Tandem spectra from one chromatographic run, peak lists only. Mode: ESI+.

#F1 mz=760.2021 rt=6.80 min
(760.203,1000)
(371.102,604)
(355.070,589)
(429.087,201)
(445.120,149)
(341.018,87)
(281.052,77)
(223.064,66)
(267.002,61)
(285.007,28)

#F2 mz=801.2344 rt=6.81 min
(801.231,1000)
(59.061,167)
(676.969,130)
(149.018,41)
(149.029,20)

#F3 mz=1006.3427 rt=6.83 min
(1006.345,1000)
(946.189,129)
(944.195,67)
(100.114,64)
(501.068,37)

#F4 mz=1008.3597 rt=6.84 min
(1008.346,1000)
(102.128,224)
(948.191,194)
(100.114,113)
(832.436,69)
(504.088,67)
(948.229,37)
(937.181,18)

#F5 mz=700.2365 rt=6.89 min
(700.233,1000)
(355.070,664)
(371.101,594)
(445.119,346)
(429.088,204)
(341.018,177)
(281.051,166)
(297.081,94)
(223.063,89)
(267.002,63)

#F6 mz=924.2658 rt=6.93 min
(924.269,1000)
(355.070,271)
(371.101,236)
(429.088,209)
(445.120,160)
(889.231,129)
(341.017,73)
(281.050,53)
(519.141,33)
(503.110,33)

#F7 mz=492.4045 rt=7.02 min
(102.129,1000)
(492.404,364)
(475.300,230)
(363.175,201)
(419.237,145)
(307.109,59)
(251.045,42)

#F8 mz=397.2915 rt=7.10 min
(274.976,1000)
(149.020,951)
(150.025,862)
(173.042,859)
(216.953,740)
(256.962,644)
(250.085,556)
(337.099,369)
(267.963,329)
(234.953,308)

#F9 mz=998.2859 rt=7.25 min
(998.288,1000)
(371.102,292)
(355.070,263)
(429.089,215)
(445.120,194)
(963.250,159)
(503.107,111)
(341.018,73)
(281.051,69)
(519.139,36)

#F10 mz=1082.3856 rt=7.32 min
(1082.393,1000)
(102.130,318)
(100.114,148)
(537.416,69)
(1022.218,47)

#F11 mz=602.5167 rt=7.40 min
(602.511,1000)
(88.113,513)
(88.140,43)

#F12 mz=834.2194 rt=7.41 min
(834.218,1000)
(355.069,304)
(371.102,271)
(445.120,174)
(429.086,122)
(341.017,87)
(281.052,85)
(267.000,46)
(359.032,32)
(223.071,27)

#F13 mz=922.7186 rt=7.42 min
(515.415,1000)
(532.441,603)
(329.214,209)
(391.282,119)
(143.017,83)

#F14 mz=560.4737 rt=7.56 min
(269.249,1000)

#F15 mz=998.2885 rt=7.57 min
(998.292,1000)
(355.071,234)
(371.100,177)
(429.087,161)
(963.246,139)
(445.116,126)
(503.106,78)
(947.201,61)
(519.137,46)
(281.049,40)

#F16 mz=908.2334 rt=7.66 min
(908.238,1000)
(355.070,279)
(371.101,210)
(429.086,157)
(445.118,156)
(281.048,45)
(341.023,34)
(266.995,30)
(359.022,21)
(785.889,17)

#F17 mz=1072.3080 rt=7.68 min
(1072.307,1000)
(355.070,217)
(371.101,213)
(445.120,152)
(429.089,148)
(1037.269,147)
(503.107,73)
(341.017,50)
(281.051,48)
(519.139,29)

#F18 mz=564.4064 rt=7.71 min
(547.386,1000)
(361.187,763)
(120.979,94)
(174.976,75)
(192.995,59)

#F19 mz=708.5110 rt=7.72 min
(708.512,1000)
(663.450,497)
(551.312,222)
(607.398,202)
(495.265,191)
(439.205,138)
(551.335,103)
(607.376,79)
(495.280,60)
(515.217,49)

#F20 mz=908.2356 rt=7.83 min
(908.237,1000)
(355.069,270)
(371.100,269)
(445.124,157)
(429.089,145)
(281.050,64)
(341.019,61)
(519.137,42)
(297.083,30)
(299.061,26)

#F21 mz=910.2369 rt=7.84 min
(910.238,1000)
(371.102,125)
(355.070,122)
(357.069,81)
(373.099,78)
(356.070,78)
(447.119,74)
(445.120,67)
(372.098,61)
(446.119,48)

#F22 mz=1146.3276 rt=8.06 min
(1146.324,1000)
(355.070,175)
(371.101,169)
(429.088,149)
(1111.286,146)
(445.120,125)
(503.107,51)
(341.018,40)
(281.051,37)
(519.138,24)

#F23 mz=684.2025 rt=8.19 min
(684.202,1000)
(429.085,225)
(341.017,178)
(355.071,121)
(359.029,54)
(221.081,52)
(400.985,42)
(281.050,42)
(475.013,34)
(295.103,32)

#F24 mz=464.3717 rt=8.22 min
(464.369,1000)
(74.098,790)
(431.091,544)
(447.122,384)
(429.086,292)
(343.004,280)
(223.066,241)
(149.044,234)
(447.326,213)
(447.093,213)

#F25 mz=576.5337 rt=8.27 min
(576.538,1000)
(576.513,273)
(576.303,214)
(576.417,120)
(576.394,103)
(576.375,34)

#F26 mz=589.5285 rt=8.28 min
(589.523,1000)
(59.063,275)
(59.072,45)
(467.148,38)
(470.355,26)
(413.278,12)
(88.115,11)

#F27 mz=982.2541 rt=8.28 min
(982.252,1000)
(371.101,171)
(355.070,146)
(445.119,114)
(429.089,73)
(341.018,46)
(281.052,34)
(519.141,33)
(503.106,25)
(297.081,24)

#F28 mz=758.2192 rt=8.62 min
(758.222,1000)
(281.053,128)
(503.106,112)
(429.089,84)
(341.018,67)
(355.070,57)
(415.037,52)
(221.085,31)
(299.065,27)
(326.965,12)

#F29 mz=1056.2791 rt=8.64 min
(1056.277,1000)
(371.102,188)
(355.069,173)
(445.119,130)
(429.090,101)
(341.016,37)
(281.053,29)
(266.998,19)
(503.110,18)
(519.124,16)

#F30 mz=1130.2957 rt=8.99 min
(1130.293,1000)
(371.100,158)
(355.069,129)
(445.120,107)
(429.087,80)
(341.018,35)
(281.050,27)
(503.105,25)
(519.140,19)
(297.082,10)

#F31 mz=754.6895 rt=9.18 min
(754.683,1000)
(88.113,347)

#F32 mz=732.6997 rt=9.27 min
(732.698,1000)
(88.113,158)

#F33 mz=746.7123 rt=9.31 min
(746.713,1000)
(102.128,246)

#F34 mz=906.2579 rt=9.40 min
(906.256,1000)
(429.087,187)
(355.070,131)
(341.017,52)
(281.049,41)
(221.085,33)
(503.109,22)
(415.035,19)
(295.103,15)
(903.349,13)

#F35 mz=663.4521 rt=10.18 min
(663.446,1000)
(495.275,677)
(607.411,459)
(495.259,456)
(607.367,230)
(551.316,219)
(551.342,175)
(439.218,117)

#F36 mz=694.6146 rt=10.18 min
(694.614,1000)
(677.589,276)
(457.367,157)
(579.534,69)
(265.251,57)
(153.089,54)
(417.336,53)
(219.138,44)
(205.120,42)
(471.377,33)

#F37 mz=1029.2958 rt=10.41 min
(1029.288,1000)
(371.101,191)
(355.070,180)
(373.098,79)
(356.074,74)
(446.117,70)
(372.105,68)
(281.052,62)
(447.122,62)
(445.117,53)

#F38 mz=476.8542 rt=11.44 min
(459.277,1000)
(133.084,137)
(177.113,106)
(89.060,47)

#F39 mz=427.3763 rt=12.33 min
(344.984,1000)
(185.114,927)
(341.038,530)
(262.974,465)
(366.925,412)
(102.128,363)

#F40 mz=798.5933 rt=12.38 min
(391.284,1000)
(149.022,256)
(279.161,109)
(167.036,93)
(261.145,48)
(408.303,41)

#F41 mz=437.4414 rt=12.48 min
(256.966,1000)
(437.443,345)
(274.974,333)
(88.113,276)
(316.989,268)
(392.287,170)
(149.023,123)
(150.026,88)

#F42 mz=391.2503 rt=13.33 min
(149.023,1000)
(167.034,146)
(279.159,89)

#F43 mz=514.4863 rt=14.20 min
(88.113,1000)
(514.479,836)
(289.968,82)
(102.128,65)

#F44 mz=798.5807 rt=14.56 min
(391.284,1000)
(149.024,205)
(798.592,124)
(279.158,85)
(167.034,69)

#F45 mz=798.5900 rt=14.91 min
(391.283,1000)
(149.023,234)
(798.586,166)
(279.157,92)
(261.148,61)
(167.033,51)
(408.309,41)

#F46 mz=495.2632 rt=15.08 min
(413.266,1000)
(301.142,57)

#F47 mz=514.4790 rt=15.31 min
(88.113,1000)
(514.477,769)
(102.128,82)

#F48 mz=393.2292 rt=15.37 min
(149.023,1000)
(150.027,892)
(151.028,570)
(272.937,207)
(167.032,129)
(168.037,111)
(281.163,105)
(169.041,52)
(280.167,48)
(113.131,42)

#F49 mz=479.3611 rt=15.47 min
(88.113,1000)
(89.116,213)

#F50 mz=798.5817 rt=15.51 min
(391.284,1000)
(149.022,179)
(798.588,130)
(279.156,91)
(167.033,54)
(261.148,40)

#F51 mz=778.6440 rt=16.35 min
(743.622,1000)
(761.633,294)
(491.342,167)
(473.333,161)
(221.048,115)
(237.043,79)
(731.576,62)
(479.300,43)

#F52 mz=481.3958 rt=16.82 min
(88.113,1000)
(481.402,740)
(256.999,486)
(420.975,429)
(89.116,395)
(275.012,291)
(464.387,276)
(413.268,219)
(311.126,190)
(379.010,157)

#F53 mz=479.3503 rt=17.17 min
(88.113,1000)
(89.116,218)

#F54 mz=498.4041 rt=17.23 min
(498.399,1000)
(372.971,323)
(413.265,309)
(481.374,242)
(390.981,150)
(344.936,113)
(88.114,64)
(89.061,57)
(102.128,15)

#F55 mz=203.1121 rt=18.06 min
(101.008,1000)
(83.000,709)
(143.054,241)
(143.018,205)
(161.061,158)
(115.056,152)
(111.004,94)
(161.071,75)
(168.102,69)
(159.093,67)

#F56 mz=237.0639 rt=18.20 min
(98.976,1000)
(158.997,580)
(195.034,384)
(159.033,287)
(177.009,149)
(219.049,146)
(177.042,114)
(177.049,103)
(116.969,88)
(219.087,64)

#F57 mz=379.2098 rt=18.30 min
(214.955,1000)
(258.958,373)
(232.971,247)
(256.964,211)
(258.968,127)
(275.010,125)
(274.970,112)
(172.941,104)
(318.949,81)
(154.934,70)

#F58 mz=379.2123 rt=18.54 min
(214.954,1000)
(232.963,269)
(256.966,264)
(172.943,168)
(275.008,150)
(258.965,127)
(149.024,108)
(258.948,101)
(257.005,89)
(274.976,85)

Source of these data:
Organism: Homo sapiens
Sample: material: lipid standards; run type: standard
Title: Metabolomics Workbench ST000663 - GNPS - Metabolic Syndrome Plasma Lipidomics
